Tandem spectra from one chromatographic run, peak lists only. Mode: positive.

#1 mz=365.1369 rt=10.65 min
[90.9764, 999]
[158.9637, 734]
[184.8903, 41]
[226.9523, 288]
[243.1015, 91]
[365.1362, 844]

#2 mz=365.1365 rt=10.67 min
[90.9766, 999]
[158.9640, 808]
[226.9518, 336]
[365.1370, 678]

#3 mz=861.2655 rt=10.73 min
[117.0928, 12]
[158.9633, 22]
[216.9218, 21]
[226.9515, 102]
[265.9661, 23]
[352.8987, 12]
[362.9298, 9]
[409.2674, 15]
[420.8875, 15]
[438.2890, 16]
[467.3087, 24]
[554.3659, 23]
[583.3854, 9]
[612.4158, 12]
[679.4647, 9]
[737.5023, 9]
[853.5919, 14]
[861.2663, 999]

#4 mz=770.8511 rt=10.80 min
[90.9756, 67]
[158.9646, 187]
[226.9525, 999]
[265.9580, 43]
[294.9425, 71]
[362.9276, 184]
[430.9186, 123]

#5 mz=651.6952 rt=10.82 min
[90.9759, 62]
[129.9888, 42]
[158.9645, 100]
[226.9519, 169]
[337.1049, 999]
[338.1065, 305]
[339.1119, 43]
[651.6940, 564]

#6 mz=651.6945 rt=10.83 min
[158.9647, 119]
[226.9501, 164]
[243.9432, 40]
[337.1044, 999]
[338.1081, 236]
[651.6955, 719]

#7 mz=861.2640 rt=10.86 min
[90.9767, 15]
[120.9866, 9]
[158.9645, 16]
[216.9233, 29]
[218.9132, 9]
[226.9503, 46]
[256.9630, 12]
[265.9654, 9]
[294.9417, 8]
[352.8932, 10]
[420.8847, 9]
[467.3028, 10]
[467.8070, 10]
[525.3541, 9]
[612.9188, 9]
[737.5047, 11]
[859.6544, 8]
[861.2642, 999]

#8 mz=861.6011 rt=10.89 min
[158.9642, 51]
[216.9203, 17]
[226.9530, 78]
[256.9592, 13]
[265.9588, 25]
[352.9038, 13]
[380.2514, 16]
[389.2533, 11]
[420.8943, 13]
[438.7942, 14]
[467.3119, 18]
[488.8765, 11]
[496.8240, 11]
[525.3601, 12]
[525.8494, 17]
[583.3853, 13]
[612.4182, 11]
[861.5984, 999]

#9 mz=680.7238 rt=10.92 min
[90.9767, 74]
[129.9866, 43]
[135.0020, 55]
[158.9656, 188]
[216.9227, 205]
[218.9174, 47]
[226.9509, 350]
[265.9569, 62]
[337.1051, 440]
[338.1096, 44]
[339.1109, 41]
[365.1357, 999]
[366.1374, 199]
[666.1974, 45]
[680.7164, 594]

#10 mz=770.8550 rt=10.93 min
[158.9653, 192]
[226.9517, 999]
[227.9536, 53]
[265.9626, 47]
[294.9419, 67]
[362.9260, 221]
[430.9134, 139]

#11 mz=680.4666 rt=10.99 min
[90.9771, 61]
[135.0004, 43]
[158.9645, 143]
[216.9231, 109]
[226.9513, 243]
[265.9649, 59]
[337.1035, 578]
[338.1092, 62]
[342.8686, 41]
[365.1366, 999]
[366.1399, 139]
[680.4635, 480]

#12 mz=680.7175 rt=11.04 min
[129.9894, 49]
[158.9665, 140]
[216.9228, 150]
[226.9510, 298]
[256.9607, 59]
[270.9796, 77]
[337.1047, 429]
[338.1053, 136]
[352.8984, 62]
[365.1362, 999]
[366.1387, 107]
[666.7119, 45]
[680.7196, 857]

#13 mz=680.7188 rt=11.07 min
[90.9759, 65]
[158.9655, 106]
[216.9234, 168]
[218.9191, 58]
[226.9516, 284]
[265.9600, 58]
[337.1051, 471]
[338.1078, 114]
[365.1351, 999]
[366.1433, 168]
[666.2140, 96]
[680.7213, 727]

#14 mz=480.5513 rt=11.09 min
[80.9482, 47]
[158.9636, 100]
[216.9225, 80]
[226.9522, 48]
[256.3022, 44]
[480.5518, 999]

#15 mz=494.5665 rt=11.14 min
[90.9768, 154]
[158.9648, 230]
[226.9528, 129]
[242.2836, 22]
[270.3134, 11]
[292.9961, 11]
[492.5536, 40]
[494.5664, 999]

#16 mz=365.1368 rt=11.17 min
[90.9769, 999]
[129.9874, 42]
[158.9645, 690]
[226.9508, 302]
[365.1361, 532]

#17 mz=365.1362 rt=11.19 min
[90.9759, 999]
[158.9641, 739]
[226.9515, 335]
[365.1378, 623]

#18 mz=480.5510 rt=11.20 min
[90.9769, 34]
[158.9649, 41]
[216.9222, 53]
[226.9511, 55]
[480.5523, 999]

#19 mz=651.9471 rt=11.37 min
[129.9879, 40]
[158.9636, 150]
[226.9529, 269]
[243.9454, 78]
[265.9656, 46]
[337.1053, 999]
[338.1076, 170]
[651.9493, 445]

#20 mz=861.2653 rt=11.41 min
[90.9765, 19]
[120.9854, 14]
[129.9869, 15]
[158.9639, 39]
[216.9233, 19]
[226.9511, 127]
[256.9622, 25]
[265.9637, 40]
[270.9801, 13]
[362.9260, 15]
[420.8802, 20]
[430.9140, 23]
[467.8116, 14]
[861.2640, 999]

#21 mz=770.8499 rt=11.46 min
[90.9757, 47]
[158.9650, 175]
[226.9518, 999]
[294.9396, 76]
[362.9271, 188]
[430.9146, 101]

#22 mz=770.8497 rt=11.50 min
[158.9644, 166]
[226.9522, 999]
[294.9401, 92]
[362.9266, 238]
[430.9137, 113]

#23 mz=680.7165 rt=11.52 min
[90.9753, 42]
[120.9877, 33]
[129.9864, 34]
[158.9638, 50]
[216.9195, 79]
[226.9518, 188]
[243.9397, 38]
[265.9597, 37]
[270.9766, 35]
[337.1035, 321]
[338.1035, 98]
[362.9262, 51]
[365.1355, 685]
[366.1375, 95]
[666.1991, 33]
[680.7186, 999]

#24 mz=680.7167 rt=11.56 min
[135.0022, 48]
[158.9651, 58]
[216.9219, 50]
[226.9492, 126]
[265.9565, 27]
[270.9767, 33]
[337.1055, 290]
[338.1085, 96]
[365.1359, 562]
[366.1382, 153]
[367.1445, 42]
[666.2026, 30]
[680.7203, 999]

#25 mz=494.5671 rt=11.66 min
[90.9762, 90]
[135.0005, 8]
[158.9643, 158]
[226.9526, 80]
[242.2819, 9]
[270.3160, 16]
[492.5502, 19]
[494.5674, 999]

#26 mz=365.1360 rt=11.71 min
[90.9766, 999]
[158.9644, 615]
[226.9523, 271]
[365.1375, 539]

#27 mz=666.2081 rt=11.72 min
[90.9787, 95]
[120.9876, 138]
[129.9866, 171]
[158.9640, 399]
[216.9212, 121]
[226.9515, 732]
[256.9623, 234]
[265.9636, 190]
[362.9313, 77]
[430.9123, 48]
[651.6937, 53]
[663.4661, 118]
[664.4651, 63]
[666.2065, 999]

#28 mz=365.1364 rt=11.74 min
[90.9762, 999]
[158.9642, 728]
[226.9513, 401]
[365.1355, 528]

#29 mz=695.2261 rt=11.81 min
[90.9759, 204]
[129.9880, 72]
[158.9656, 355]
[216.9237, 510]
[218.9195, 56]
[226.9520, 999]
[352.8974, 93]
[362.9315, 88]
[680.4711, 112]
[680.7160, 263]
[680.9672, 160]
[681.2112, 85]
[695.2289, 932]

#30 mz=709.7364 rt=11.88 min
[90.9759, 139]
[129.9883, 143]
[158.9623, 158]
[197.9750, 78]
[226.9516, 357]
[265.9636, 189]
[304.9766, 119]
[362.9218, 92]
[365.1348, 338]
[366.1353, 123]
[694.9822, 184]
[695.2247, 268]
[695.7279, 117]
[706.4736, 213]
[706.8196, 158]
[707.1622, 104]
[707.4839, 120]
[709.7344, 999]

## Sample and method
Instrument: impact
This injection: run type: blank; method: C18 RP-UHPLC, positive mode, Bruker Maxis Impact
Dataset: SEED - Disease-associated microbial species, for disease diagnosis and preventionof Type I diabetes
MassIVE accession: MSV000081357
